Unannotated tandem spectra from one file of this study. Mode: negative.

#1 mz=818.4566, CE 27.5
# top (60-100%)
61.9883

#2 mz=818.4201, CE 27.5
# top (60-100%)
61.9883

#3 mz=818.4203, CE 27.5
# top (60-100%)
61.9883

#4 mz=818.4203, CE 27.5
# low (0-5%)
80.9652
# top (60-100%)
61.9883

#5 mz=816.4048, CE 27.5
# top (60-100%)
61.9883

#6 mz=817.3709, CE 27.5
# low (0-5%)
211.1347 152.9866 148.9917 134.9760 78.9860 71.0139
# mid (5-25%)
225.0074 209.1184 164.9865 94.9810 79.9574
# high (25-60%)
817.3710 80.9652
# top (60-100%)
61.9883

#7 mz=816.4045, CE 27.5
# top (60-100%)
61.9883

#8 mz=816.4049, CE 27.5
# top (60-100%)
61.9883

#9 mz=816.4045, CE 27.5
# top (60-100%)
61.9883

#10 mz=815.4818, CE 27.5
# low (0-5%)
798.4136 725.3876 445.2078 255.2328 241.0120 235.0822 171.1028 163.1131 152.9962 101.0244 89.0245 88.9882 83.0503 80.9653 71.0138 61.9883 59.0138
# mid (5-25%)
797.4119 278.2207 253.0926 227.1288 210.1216 78.9591
# top (60-100%)
277.2171 209.1183

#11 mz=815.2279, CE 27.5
# low (0-5%)
429.1397 313.0563 249.0613 139.0040 113.0247 107.0140 85.0296 71.0138
# mid (5-25%)
444.1228 371.0982 169.0144 151.0039 125.0246 123.0090 121.0297
# top (60-100%)
443.1191

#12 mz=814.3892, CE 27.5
# top (60-100%)
61.9883

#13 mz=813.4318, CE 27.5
# low (0-5%)
277.2165 88.0042
# mid (5-25%)
89.0245 60.9931
# top (60-100%)
88.9881

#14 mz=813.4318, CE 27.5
# low (0-5%)
795.3944
# mid (5-25%)
89.0245 60.9931
# top (60-100%)
88.9882

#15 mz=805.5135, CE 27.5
# low (0-5%)
277.2170 247.2069 195.1390 179.1076 80.9652 59.0138
# mid (5-25%)
292.2001 111.0817 61.9883
# top (60-100%)
291.1964

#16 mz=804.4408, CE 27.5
# top (60-100%)
61.9883

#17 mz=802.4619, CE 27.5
# top (60-100%)
61.9883

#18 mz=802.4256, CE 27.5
# top (60-100%)
61.9883

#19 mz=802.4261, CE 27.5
# top (60-100%)
61.9883

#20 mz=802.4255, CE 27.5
# top (60-100%)
61.9883

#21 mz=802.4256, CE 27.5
# top (60-100%)
61.9883

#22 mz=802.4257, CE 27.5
# top (60-100%)
61.9883

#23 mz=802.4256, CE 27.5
# top (60-100%)
61.9883

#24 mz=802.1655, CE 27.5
# low (0-5%)
593.1293 575.1208 454.1225 283.0241 257.0458 211.1340 187.0401 185.0610 151.0039 146.0332 71.0138 59.0138
# mid (5-25%)
740.1718 739.1686 453.1191 286.0438 284.0324 255.0297 229.0506 227.0350 163.0404 119.0504 117.0348
# high (25-60%)
145.0298
# top (60-100%)
285.0404 61.9883

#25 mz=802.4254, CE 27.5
# top (60-100%)
61.9883

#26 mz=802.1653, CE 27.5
# low (0-5%)
593.1293 575.1160 454.1237 257.0455 227.0348 211.1341 187.0404 171.1029 169.0144 151.0040 125.0245 119.0504 107.0139 101.0245 71.0139 59.0138
# mid (5-25%)
740.1719 739.1674 453.1188 286.0441 284.0327 255.0297 229.0508 209.1182 163.0402 117.0348 96.9602
# high (25-60%)
145.0297
# top (60-100%)
285.0403 61.9883

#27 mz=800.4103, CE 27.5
# top (60-100%)
61.9883

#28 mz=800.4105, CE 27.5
# top (60-100%)
61.9883

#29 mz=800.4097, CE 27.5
# top (60-100%)
61.9883

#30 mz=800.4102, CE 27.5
# low (0-5%)
211.1342 209.1184
# top (60-100%)
61.9883

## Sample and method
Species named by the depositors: Quercus aliena var. acutiserrata
Mass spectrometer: Q Exactive
Dataset: Reference metabolome of Quercus aliena var. acutiserrata, several tissues, redundant spectra removed
